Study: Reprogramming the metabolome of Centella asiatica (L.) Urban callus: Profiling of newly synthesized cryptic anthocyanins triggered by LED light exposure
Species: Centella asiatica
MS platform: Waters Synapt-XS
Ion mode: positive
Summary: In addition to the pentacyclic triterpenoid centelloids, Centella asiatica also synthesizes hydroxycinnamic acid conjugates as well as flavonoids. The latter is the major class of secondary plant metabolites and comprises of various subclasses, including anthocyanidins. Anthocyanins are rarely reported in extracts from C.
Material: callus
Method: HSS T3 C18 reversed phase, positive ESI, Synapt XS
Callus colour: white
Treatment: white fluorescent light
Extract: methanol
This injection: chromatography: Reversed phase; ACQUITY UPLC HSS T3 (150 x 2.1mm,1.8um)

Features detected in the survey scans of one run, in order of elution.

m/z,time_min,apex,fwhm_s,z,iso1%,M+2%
163.051,7.78,5.6e2,2,-,-,-
824.252,7.78,4.1e2,2,1,30,-
461.189,7.78,2.4e2,3,-,-,-
567.183,7.79,3.5e2,2,-,-,-
488.277,7.79,3.1e2,2,-,-,-
171.162,7.80,2.5e2,4,-,-,-
824.280,7.80,3.7e2,3,-,-,-
247.184,7.80,3.5e2,7,-,-,-
580.187,7.81,4.3e2,3,-,-,-
603.181,7.81,3.2e2,3,-,-,-
243.132,7.81,3.6e2,3,-,-,-
194.132,7.81,2.7e2,19,-,-,-
637.180,7.81,4.4e2,2,-,-,-
645.858,7.81,2.9e2,3,-,-,-
252.190,7.82,5.0e2,3,-,-,-
243.132,7.82,3.6e2,3,-,-,-
318.200,7.82,3.0e2,2,-,-,-
488.287,7.82,3.3e2,7,-,-,-
463.219,7.82,3.0e2,2,-,-,-
251.088,7.83,5.0e2,2,-,-,-
666.280,7.83,4.2e2,3,-,-,-
191.008,7.83,2.8e2,5,-,-,-
536.149,7.84,3.4e2,7,-,-,-
482.216,7.84,2.5e2,4,-,-,-
609.258,7.84,3.2e2,3,1,31,-
347.174,7.84,2.7e2,2,-,-,-
609.250,7.85,3.1e2,2,1,32,-
421.163,7.85,2.6e2,2,-,-,-
249.131,7.85,2.4e2,2,-,-,-
423.122,7.85,8.2e2,2,-,-,-
579.186,7.85,8.1e2,4,-,-,-
163.052,7.86,4.5e2,2,-,-,-
580.171,7.86,2.6e2,1,-,-,-
195.117,7.86,3.5e2,2,-,-,-
171.162,7.86,2.6e2,4,-,-,-
245.206,7.87,3.6e2,3,-,-,-
727.224,7.87,4.9e2,3,-,-,-
483.184,7.87,4.4e2,3,-,-,-
567.178,7.87,3.0e2,3,-,-,-
478.225,7.87,2.6e2,3,-,-,-
554.209,7.87,2.5e2,3,-,-,-
449.160,7.87,2.8e2,2,-,-,-
448.159,7.88,4.6e2,3,-,-,-
555.206,7.88,2.9e2,2,-,-,-
573.164,7.89,2.9e2,2,1,41,-
649.266,7.89,2.6e2,1,-,-,-
660.365,7.89,2.3e2,2,2,44,-
688.283,7.90,3.2e2,3,1,37,-
536.156,7.90,3.1e2,12,-,-,-
649.255,7.90,4.8e2,2,-,-,-
494.203,7.90,2.9e2,3,-,-,-
177.069,7.91,6.2e2,4,-,-,-
573.172,7.91,2.9e2,2,-,-,-
688.266,7.91,3.2e2,3,1,38,17
636.220,7.91,2.4e2,3,-,-,-
195.081,7.92,4.2e2,3,-,-,-
448.216,7.92,3.3e2,3,1,28,-
477.133,7.92,5.3e2,1,-,-,-
405.112,7.92,4.0e2,3,-,-,-
429.222,7.93,3.9e2,3,-,-,-
247.182,7.93,3.2e2,4,-,-,-
413.176,7.93,2.6e2,3,-,-,-
280.119,7.93,2.5e2,7,-,-,-
438.138,7.93,2.8e2,2,-,-,-
444.181,7.94,4.2e2,2,-,-,-
438.146,7.94,3.6e2,3,-,-,-
245.201,7.94,3.5e2,3,-,-,-
549.181,7.95,3.2e2,3,-,-,-
639.337,7.95,3.6e2,3,-,-,-
247.186,7.95,2.7e2,6,-,-,-
636.189,7.96,7.3e2,6,-,-,-
193.101,7.98,6.9e2,3,-,-,-
579.171,7.98,2.6e2,2,-,-,-
722.200,7.98,3.3e2,3,-,-,-
452.159,7.99,3.6e2,3,-,-,-
447.144,7.99,2.6e2,1,-,-,-
637.192,7.99,2.5e2,2,-,-,-
579.190,8.00,2.3e2,2,1,55,-
432.310,8.00,4.4e2,4,-,-,-
908.285,8.00,2.8e2,4,-,-,-
176.088,8.00,2.4e2,1,-,-,-
432.315,8.01,4.6e2,3,-,-,-
433.184,8.01,5.8e2,3,-,-,-
822.263,8.01,4.2e2,4,-,-,-
447.136,8.01,3.2e2,2,-,-,-
906.267,8.01,2.5e2,3,1,56,-
908.268,8.01,2.9e2,4,-,-,-
354.310,8.01,2.9e2,12,-,-,-
722.189,8.02,3.6e2,2,-,-,-
530.232,8.03,4.2e2,3,-,-,-
209.146,8.03,3.8e2,4,-,-,-
759.278,8.03,3.7e2,3,-,-,-
603.180,8.03,3.1e2,3,-,-,-
759.294,8.03,4.0e2,3,1,47,-
259.128,8.03,3.2e2,3,-,-,-
531.193,8.04,2.8e2,4,-,-,-
569.178,8.04,2.7e2,3,-,-,-
187.140,8.04,2.6e2,3,-,-,-
443.316,8.04,2.6e2,3,1,37,-
569.190,8.04,2.9e2,3,-,-,-
401.103,8.04,2.8e2,2,-,-,-
440.154,8.04,2.7e2,3,-,-,-
411.168,8.05,4.1e2,3,-,-,-
579.174,8.05,2.3e2,4,-,-,-
411.183,8.05,2.7e2,2,-,-,-
549.161,8.05,2.3e2,3,-,-,-
339.130,8.06,3.0e2,2,-,-,-
276.146,8.06,2.8e2,3,-,-,-
536.146,8.06,2.8e2,2,-,-,-
423.120,8.06,2.5e2,2,-,-,-
313.177,8.06,5.0e2,3,-,-,-
313.181,8.06,4.5e2,2,-,-,-
369.145,8.08,8.6e2,3,-,-,-
404.187,8.08,8.4e2,2,1,29,-
368.182,8.08,7.0e2,3,-,-,-
373.140,8.08,6.5e2,3,-,-,-
193.101,8.08,5.5e2,3,-,-,-
476.215,8.08,5.4e2,2,-,-,-
481.170,8.08,3.1e2,2,-,-,-
404.184,8.08,8.2e2,2,1,30,-
179.083,8.08,3.8e2,3,-,-,-
290.107,8.08,3.6e2,4,-,-,-
171.162,8.08,2.5e2,11,-,-,-
224.147,8.09,3.7e2,10,-,-,-
396.265,8.09,2.4e2,2,-,-,-
360.220,8.10,7.6e2,4,1,22,-
536.153,8.10,3.6e2,8,-,-,-
551.152,8.10,2.6e2,2,-,-,-
661.232,8.10,7.2e2,3,1,27,17
662.225,8.10,2.8e2,3,1,44,-
680.241,8.11,4.5e2,3,-,-,-
499.162,8.11,6.0e2,3,-,-,-
517.174,8.11,5.9e2,3,1,33,-
163.052,8.11,4.6e2,5,-,-,-
551.139,8.11,2.5e2,1,-,-,-
755.331,8.11,2.6e2,3,-,-,-
755.290,8.12,2.8e2,3,1,34,-
567.306,8.12,3.1e2,1,-,-,-
171.161,8.13,2.7e2,7,-,-,-
505.159,8.13,2.5e2,5,-,-,-
243.132,8.14,6.0e2,2,-,-,-
533.224,8.14,4.3e2,3,1,19,-
567.320,8.14,4.0e2,3,1,30,36
475.206,8.14,3.7e2,2,-,-,-
605.234,8.14,3.2e2,2,1,43,-
575.215,8.14,2.9e2,3,-,-,-
427.162,8.14,2.8e2,3,-,-,-
939.329,8.14,2.8e2,3,-,-,-
249.131,8.15,2.7e2,2,-,-,-
939.345,8.15,3.2e2,2,1,50,26
512.241,8.15,2.6e2,2,1,35,-
354.315,8.15,2.6e2,6,-,-,-
649.259,8.16,2.6e2,3,1,40,-
200.004,8.16,5.0e2,20,-,-,-
414.175,8.16,4.1e2,1,1,24,-
738.229,8.17,4.6e2,2,1,48,-
910.296,8.17,3.8e2,3,-,-,-
910.259,8.17,3.6e2,2,-,-,-
423.125,8.17,2.8e2,3,1,41,-
843.256,8.17,2.7e2,2,-,-,-
843.273,8.17,2.6e2,1,1,41,-
423.263,8.18,2.4e2,4,-,-,-
252.191,8.18,7.3e2,3,1,25,-
194.132,8.18,2.6e2,8,-,-,-
465.137,8.18,3.8e2,2,-,-,-
603.178,8.18,2.4e2,3,-,-,-
305.078,8.19,4.5e2,2,-,-,-
501.101,8.19,7.7e2,3,1,27,9
346.167,8.19,6.3e2,2,1,21,-
482.125,8.20,4.5e2,2,1,26,-
423.255,8.20,2.4e2,6,-,-,-
593.195,8.21,3.9e2,5,1,35,-
224.144,8.21,3.0e2,2,-,-,-
247.185,8.21,3.6e2,8,-,-,-
328.249,8.22,5.4e2,4,1,27,-
224.147,8.22,3.0e2,2,-,-,-
536.157,8.22,2.9e2,5,-,-,-
290.107,8.23,3.4e2,3,-,-,-
249.078,8.23,2.4e2,3,-,-,-
738.242,8.23,3.2e2,4,-,-,-
231.064,8.23,2.7e2,2,-,-,-
738.215,8.24,4.5e2,2,-,-,-
593.184,8.24,3.3e2,2,-,-,-
421.190,8.24,2.8e2,3,-,-,-
389.151,8.24,2.5e2,3,-,-,-
347.173,8.24,2.4e2,2,-,-,-
508.214,8.24,6.4e2,2,-,-,-
561.174,8.24,2.7e2,5,-,-,-
508.220,8.25,7.8e2,1,-,-,-
724.179,8.25,4.2e2,3,1,31,-
561.165,8.25,3.1e2,3,-,-,-
750.218,8.25,2.7e2,2,1,39,-
605.230,8.25,2.4e2,3,-,-,-
381.238,8.25,4.1e2,1,-,-,-
224.145,8.26,4.4e2,5,-,-,-
459.212,8.26,2.4e2,3,-,-,-
353.212,8.26,3.8e2,3,-,-,-
548.155,8.27,2.9e2,3,2,46,-
799.218,8.27,7.8e2,3,1,42,-
567.323,8.27,6.8e2,3,1,32,14
